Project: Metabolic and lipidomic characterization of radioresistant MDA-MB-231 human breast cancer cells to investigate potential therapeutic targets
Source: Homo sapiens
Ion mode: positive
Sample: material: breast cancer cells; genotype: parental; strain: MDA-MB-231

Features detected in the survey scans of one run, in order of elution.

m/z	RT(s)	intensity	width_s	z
764.3	87	1.6e4	2	-
578.3	87	2.4e4	2	-
748.6	87	2.1e4	4	-
773.4	87	1.7e4	2	-
791.0	87	1.9e4	8	-
576.7	87	2.1e4	4	-
776.8	87	2.6e4	1	-
1039.6	87	1.8e4	3	-
686.2	87	1.6e4	4	-
733.6	88	3.3e4	7	-
562.7	88	2.2e4	2	-
721.6	88	2.6e4	1	-
522.7	88	1.6e4	14	-
607.0	89	1.8e4	1	-
639.3	89	1.6e4	2	-
747.4	89	2.7e4	6	-
944.1	89	2.3e4	8	-
626.5	89	2.3e4	3	-
564.1	89	2.3e4	5	-
608.3	89	2.2e4	7	-
680.0	89	2.0e4	5	1
808.7	89	2.6e4	9	-
772.8	89	2.4e4	5	1
1015.3	89	2.3e4	8	-
774.5	89	2.1e4	5	-
565.3	89	1.6e4	3	-
759.9	89	3.5e4	3	-
814.7	89	2.0e4	4	-
719.6	89	1.9e4	8	-
812.4	89	1.8e4	16	-
744.5	89	1.8e4	2	1
1156.0	89	1.7e4	5	-
1033.8	89	1.7e4	2	-
734.8	89	2.7e4	2	-
718.5	89	2.5e4	2	-
1086.4	89	2.0e4	1	-
680.2	89	1.9e4	5	1
1031.3	89	1.7e4	0	-
601.2	89	1.6e4	1	-
706.4	89	2.6e4	9	1
537.2	89	2.5e4	3	-
1034.2	89	2.1e4	6	-
806.3	89	2.0e4	3	-
1032.4	89	2.0e4	2	-
825.2	89	1.9e4	6	-
835.4	89	1.8e4	1	-
504.6	89	1.7e4	6	-
792.5	89	1.7e4	12	-
596.8	89	1.6e4	4	-
684.1	89	2.9e4	4	1
719.5	89	1.9e4	8	-
1037.6	89	1.9e4	5	-
615.0	89	1.7e4	8	-
625.7	89	1.7e4	4	-
1036.2	89	2.8e4	12	-
1014.9	89	2.6e4	2	-
1035.5	89	2.5e4	2	-
578.0	89	2.7e4	6	-
961.8	89	1.8e4	1	-
1167.8	89	1.6e4	1	-
783.4	90	2.7e4	6	-
822.0	90	2.4e4	2	-
1035.9	90	2.2e4	11	-
780.5	90	2.0e4	6	-
671.0	90	1.7e4	5	-
627.6	90	1.7e4	1	-
757.6	90	1.7e4	3	-
531.7	90	1.6e4	5	-
809.6	90	2.7e4	2	-
790.1	90	2.5e4	3	-
1041.4	90	2.2e4	16	-
797.7	90	2.0e4	5	-
774.2	90	1.8e4	8	-
809.0	90	1.8e4	3	-
600.6	90	1.7e4	12	-
752.4	90	1.7e4	3	-
640.9	90	1.6e4	10	-
822.7	90	2.9e4	4	1
775.9	90	2.5e4	1	-
806.0	90	2.1e4	5	-
624.8	90	2.0e4	5	-
1043.4	90	2.0e4	3	-
623.0	90	1.8e4	9	-
748.5	90	2.7e4	3	-
768.5	90	2.5e4	8	-
816.6	90	2.4e4	6	-
794.7	90	1.6e4	2	-
1039.7	90	1.6e4	5	-
597.0	90	1.6e4	3	-
808.5	90	2.8e4	8	-
782.5	90	2.7e4	2	-
611.8	90	2.6e4	7	-
685.0	90	2.5e4	3	-
703.5	90	2.5e4	8	-
796.7	90	2.3e4	7	-
704.1	90	1.8e4	5	-
575.9	90	1.7e4	2	-
895.1	90	2.5e4	13	-
1168.2	90	2.4e4	5	-
798.0	90	1.9e4	2	-
586.1	90	1.9e4	6	-
564.9	90	1.9e4	9	-
823.7	90	1.9e4	6	-
1035.0	90	1.8e4	3	-
784.0	90	1.7e4	2	-
687.9	90	1.7e4	5	-
842.7	90	1.7e4	2	-
944.1	90	1.7e4	2	-
775.3	90	2.2e4	3	1
735.6	90	2.1e4	5	-
612.6	90	1.9e4	2	-
745.5	90	1.6e4	2	-
746.6	90	3.5e4	5	-
585.0	90	2.6e4	3	-
608.8	90	2.5e4	10	-
825.3	90	2.4e4	1	-
1035.6	90	2.3e4	7	-
611.8	90	2.0e4	6	-
748.7	90	1.9e4	1	-
1168.5	90	1.9e4	13	-
597.0	90	1.8e4	3	-
985.2	91	2.6e4	3	-
758.0	91	2.5e4	2	-
796.9	91	2.0e4	3	-
686.0	91	1.8e4	1	-
734.5	91	3.5e4	6	-
684.1	91	2.2e4	5	-
1054.5	91	1.6e4	4	-
1035.2	91	2.4e4	4	-
750.4	91	1.9e4	4	-
677.0	91	1.7e4	4	-
592.0	91	1.7e4	14	-
607.7	91	1.6e4	3	-
804.7	91	3.3e4	3	-
800.1	91	3.2e4	5	-
532.2	91	2.9e4	6	-
718.6	91	2.9e4	4	-
808.6	91	2.5e4	4	-
687.3	91	2.0e4	5	-
806.4	91	1.8e4	4	-
828.7	91	1.7e4	3	-
616.6	91	1.6e4	4	-
720.7	91	3.3e4	1	-
594.5	91	3.2e4	10	-
794.5	91	2.2e4	4	-
1155.6	91	2.0e4	2	-
1034.6	91	2.0e4	6	-
835.1	91	2.0e4	7	-
810.1	91	1.8e4	4	-
813.2	91	1.8e4	7	-
792.4	91	1.8e4	5	-
624.2	91	1.7e4	2	-
627.3	91	1.6e4	8	-
762.6	91	2.8e4	8	-
810.5	91	2.5e4	6	1
985.6	91	2.3e4	3	-
1169.4	91	2.1e4	4	-
796.0	91	1.9e4	2	-
692.5	91	1.8e4	3	-
1041.4	91	1.7e4	8	-
734.5	91	3.0e4	4	-
576.3	91	2.7e4	9	-
594.1	91	2.4e4	5	-
721.4	91	2.1e4	8	-
747.5	91	1.9e4	9	-
585.5	91	1.9e4	2	-
591.1	91	1.8e4	4	-
537.2	91	1.7e4	4	-
730.5	91	1.6e4	6	-
814.5	92	2.5e4	4	-
795.6	92	2.0e4	6	-
809.6	92	1.8e4	10	-
837.2	92	1.8e4	5	-
681.0	92	1.7e4	2	-
769.6	92	1.7e4	2	-
734.8	92	2.9e4	1	1
612.7	92	2.1e4	4	-
944.0	92	2.1e4	3	-
670.4	92	1.9e4	3	-
778.5	92	1.9e4	3	-
1032.5	92	1.8e4	4	-
773.1	92	1.8e4	3	-
598.8	92	1.7e4	9	-
719.8	92	1.6e4	1	-
782.6	92	3.1e4	8	-
1036.2	92	2.7e4	5	-
834.2	92	2.3e4	5	1
625.9	92	2.0e4	12	-
826.5	92	1.8e4	2	-
1057.3	92	1.8e4	4	-
617.2	92	1.7e4	1	-
584.5	92	1.7e4	3	-
1055.0	92	1.7e4	3	-
821.3	92	2.0e4	1	-
1071.8	92	1.9e4	1	-
797.4	92	1.8e4	1	-
1042.2	92	1.7e4	6	-
945.1	92	1.7e4	6	-
1083.1	92	1.6e4	1	1
895.5	92	3.3e4	6	-
